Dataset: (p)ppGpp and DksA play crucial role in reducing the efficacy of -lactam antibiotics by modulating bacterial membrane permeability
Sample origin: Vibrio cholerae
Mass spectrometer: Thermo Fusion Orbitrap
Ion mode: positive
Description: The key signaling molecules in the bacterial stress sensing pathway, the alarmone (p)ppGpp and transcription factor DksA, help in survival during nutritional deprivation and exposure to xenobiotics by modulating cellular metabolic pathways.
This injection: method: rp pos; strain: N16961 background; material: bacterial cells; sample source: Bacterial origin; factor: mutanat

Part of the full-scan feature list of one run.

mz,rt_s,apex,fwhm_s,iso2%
601.3251,453,4.8e4,7,-
682.8461,453,3.5e4,5,-
647.3072,453,3.0e4,5,-
543.3009,453,2.1e4,11,-
560.3278,453,1.8e4,7,-
302.2075,453,1.3e4,9,-
430.6030,453,1.1e4,11,-
171.1015,453,9.3e3,16,-
71.0493,453,5.6e3,27,-
360.2130,455,4.0e4,9,-
141.0139,455,1.9e4,167,-
203.1642,455,5.4e3,53,-
425.2760,456,5.0e4,7,-
869.9522,456,4.3e4,7,-
205.0859,456,1.4e4,245,-
169.0859,456,1.0e4,66,-
191.0679,456,1.0e4,12,-
88.0839,456,8.2e3,130,-
606.3380,456,7.7e3,9,-
342.2388,458,3.0e4,11,-
153.0911,458,2.1e4,67,-
193.0836,458,2.0e4,9,-
711.3775,458,1.7e4,7,-
570.2924,458,1.1e4,7,-
171.1015,458,9.5e3,12,-
116.0166,458,5.4e3,25,-
499.5786,460,2.9e4,7,-
151.9746,460,7.3e3,147,-
195.1380,460,6.1e3,44,-
149.0962,460,5.3e3,18,-
257.1358,460,5.3e3,7,-
162.9737,460,5.2e3,21,-
262.0744,462,3.7e4,7,-
284.0564,462,2.8e4,7,-
593.3183,462,2.1e4,7,-
599.3372,462,1.6e4,7,-
572.3203,462,1.3e4,7,-
151.1482,462,6.7e3,28,-
281.2476,462,5.3e3,41,-
93.0700,462,4.9e3,16,-
